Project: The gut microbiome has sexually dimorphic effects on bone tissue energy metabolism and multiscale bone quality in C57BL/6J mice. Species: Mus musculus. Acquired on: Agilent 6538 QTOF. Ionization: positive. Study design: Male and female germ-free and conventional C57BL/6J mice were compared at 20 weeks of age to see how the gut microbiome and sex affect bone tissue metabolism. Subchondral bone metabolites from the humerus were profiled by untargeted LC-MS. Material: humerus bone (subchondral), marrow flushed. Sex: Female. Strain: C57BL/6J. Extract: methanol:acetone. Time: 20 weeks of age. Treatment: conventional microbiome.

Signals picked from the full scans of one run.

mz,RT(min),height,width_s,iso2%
158.976,17.75,2.1e3,12,-
111.943,17.78,2.4e3,54,-
240.953,17.78,1.9e3,148,-
158.946,17.78,1.4e3,26,-
102.940,17.85,1.7e3,10,-
178.024,17.85,1.6e3,52,-
1521.957,17.87,1.1e3,27,-
120.964,17.89,6.0e3,35,-
132.099,17.89,1.6e3,12,-
133.008,17.89,1.6e3,18,-
243.936,17.89,1.3e3,11,-
250.174,17.89,1.1e3,18,-
220.932,17.94,2.2e3,53,-
161.977,17.94,1.9e3,83,-
130.982,17.94,1.5e3,20,-
277.210,17.94,1.2e3,10,-
246.906,17.94,1.2e3,7,-
149.042,17.94,1.2e3,25,-
204.889,17.94,1.1e3,10,-
123.135,17.94,9.6e2,15,-
137.999,17.94,9.3e2,15,-
123.054,17.96,2.4e3,57,-
109.099,17.96,1.4e3,10,-
200.901,17.96,1.1e3,11,-
193.991,17.98,1.4e3,19,-
297.164,17.98,1.3e3,48,-
266.954,17.98,1.2e3,15,-
269.129,17.98,1.0e3,7,-
120.903,18.03,1.2e3,10,-
124.036,18.03,1.1e3,34,-
166.936,18.05,3.6e3,97,-
130.922,18.05,1.4e3,14,-
218.915,18.05,1.1e3,11,-
231.905,18.05,1.1e3,12,-
168.933,18.10,3.6e3,143,-
285.271,18.10,2.5e3,11,-
153.000,18.10,1.2e3,18,-
246.900,18.10,8.4e2,12,-
195.909,18.12,1.4e3,18,-
217.103,18.16,4.8e3,54,-
209.978,18.16,1.4e3,14,-
123.027,18.16,1.2e3,8,-
316.794,18.16,1.0e3,11,-
244.915,18.19,3.5e3,202,-
226.901,18.19,2.4e3,86,-
270.912,18.19,1.7e3,40,-
133.008,18.19,1.2e3,8,-
183.976,18.19,1.1e3,14,-
100.074,18.21,1.4e3,56,-
245.095,18.21,1.3e3,23,-
198.909,18.23,1.6e3,41,-
276.886,18.23,1.0e3,11,-
138.101,18.25,3.2e3,30,-
150.933,18.25,1.5e3,20,-
111.011,18.25,1.4e3,7,-
143.995,18.25,1.2e3,16,-
111.940,18.28,2.1e3,14,-
124.036,18.30,1.1e3,8,-
137.962,18.32,3.5e3,119,-
285.276,18.32,2.7e3,48,-
99.998,18.32,2.2e3,270,-
126.957,18.32,2.0e3,27,-
110.970,18.32,1.6e3,48,-
134.887,18.35,3.7e3,22,-
118.907,18.35,3.3e3,12,-
133.004,18.35,1.8e3,11,-
192.937,18.37,4.5e3,207,-
130.982,18.37,1.6e3,8,-
305.239,18.37,1.5e3,8,-
381.291,18.41,1.3e3,46,-
172.856,18.41,1.1e3,7,-
114.006,18.41,9.7e2,12,-
1521.951,18.44,1.2e3,46,-
138.097,18.46,2.6e3,29,-
149.042,18.46,1.5e3,23,-
111.965,18.46,1.2e3,8,-
214.910,18.48,3.1e3,14,-
158.972,18.50,3.0e3,35,-
148.906,18.50,2.3e3,45,-
158.959,18.50,2.1e3,60,-
209.978,18.50,1.4e3,8,-
231.249,18.53,1.2e3,10,-
133.008,18.53,1.2e3,10,-
220.932,18.55,1.9e3,27,-
149.935,18.55,1.4e3,14,-
204.889,18.55,9.8e2,5,-
107.006,18.57,3.4e3,72,-
285.271,18.57,2.4e3,19,-
121.968,18.57,1.6e3,16,-
137.106,18.57,1.6e3,19,-
126.997,18.57,1.5e3,48,-
132.063,18.59,2.0e3,125,-
172.861,18.59,1.5e3,7,-
120.949,18.59,1.5e3,20,-
108.077,18.62,1.5e3,12,-
110.056,18.62,1.4e3,19,-
224.909,18.62,1.1e3,12,-
104.051,18.64,1.2e3,38,-
113.939,18.64,1.2e3,8,-
217.097,18.69,4.4e3,30,-
239.234,18.71,1.5e3,46,-
198.909,18.71,1.4e3,34,-
243.936,18.71,1.3e3,38,-
342.231,18.71,1.1e3,14,-
193.928,18.73,3.2e3,33,-
126.961,18.73,2.8e3,25,-
111.965,18.73,1.8e3,15,-
105.008,18.73,1.7e3,25,-
110.005,18.78,3.7e3,222,-
168.951,18.78,3.3e3,169,-
133.924,18.80,3.8e3,124,-
316.794,18.80,1.3e3,26,-
149.905,18.80,1.2e3,16,-
100.939,18.82,4.5e3,14,-
111.943,18.82,2.5e3,22,-
109.099,18.82,1.6e3,8,-
142.974,18.84,3.2e3,166,-
285.271,18.84,2.7e3,29,-
112.987,18.84,1.8e3,65,-
294.896,18.84,1.4e3,23,-
106.047,18.87,2.1e3,410,-
138.101,18.87,2.1e3,48,-
120.952,18.87,1.8e3,18,-
210.906,18.87,1.3e3,20,-
158.972,18.89,2.9e3,27,-
147.028,18.91,3.6e3,72,-
214.915,18.91,3.3e3,121,-
130.978,18.91,2.4e3,25,-
128.960,18.94,2.3e3,25,-
172.861,18.94,2.1e3,14,-
270.912,18.94,1.7e3,22,-
305.239,18.94,1.0e3,8,-
245.095,18.96,1.6e3,38,-
152.901,18.98,3.5e3,93,-
130.982,19.00,2.7e3,46,-
111.940,19.00,2.7e3,26,-
100.074,19.00,1.4e3,41,-
120.903,19.00,1.4e3,11,-
110.941,19.03,6.2e3,153,-
285.276,19.03,1.8e3,14,-
239.234,19.03,1.5e3,10,-
183.971,19.03,1.2e3,14,-
226.901,19.05,2.4e3,34,-
123.027,19.05,1.8e3,131,-
143.995,19.05,1.3e3,35,-
246.857,19.07,3.8e3,87,-
132.899,19.07,3.4e3,65,-
102.951,19.07,2.9e3,192,-
172.856,19.07,2.0e3,50,-
305.154,19.07,1.5e3,19,-
1559.909,19.07,1.5e3,504,-
111.011,19.07,1.4e3,23,-
160.960,19.07,1.2e3,10,-
116.973,19.09,4.8e3,177,-
138.994,19.09,3.4e3,104,-
110.970,19.09,1.5e3,52,-
124.012,19.12,2.6e3,168,-
162.903,19.12,2.2e3,23,-
121.968,19.12,2.0e3,42,-
160.982,19.12,2.0e3,124,-
178.024,19.12,1.9e3,140,-
210.906,19.12,1.3e3,7,-
108.957,19.14,5.7e3,89,-
134.891,19.14,4.3e3,72,-
126.965,19.14,2.6e3,29,-
149.042,19.14,1.8e3,25,-
128.948,19.16,3.2e3,135,-
191.938,19.16,2.4e3,80,-
113.939,19.16,1.4e3,25,-
109.099,19.16,1.4e3,11,-
245.133,19.16,1.1e3,15,-
142.945,19.19,2.0e3,31,-
110.067,19.19,1.7e3,11,-
1543.934,19.19,1.1e3,45,-
118.907,19.21,3.8e3,30,-
111.965,19.21,1.8e3,65,-
110.056,19.21,1.6e3,40,-
158.946,19.23,2.7e3,114,-
114.955,19.25,4.9e3,195,-
193.928,19.25,3.8e3,45,-
116.992,19.25,3.0e3,191,-
425.210,19.25,1.1e3,10,-
132.936,19.28,1.7e3,29,-
193.972,19.28,1.7e3,54,-
305.239,19.28,1.4e3,11,-
164.992,19.30,2.9e3,72,-
134.891,19.32,4.3e3,26,-
175.915,19.32,3.9e3,158,-
126.961,19.32,2.9e3,11,-
297.164,19.32,1.5e3,27,-
133.008,19.32,1.4e3,16,-
174.947,19.32,1.3e3,15,-
215.119,19.32,1.1e3,5,-
240.953,19.34,2.6e3,29,-
126.997,19.34,1.6e3,25,-
150.933,19.37,2.7e3,79,-
236.846,19.37,1.5e3,14,-
114.985,19.37,1.5e3,15,-
134.988,19.37,1.4e3,14,-
130.998,19.39,3.1e3,173,-
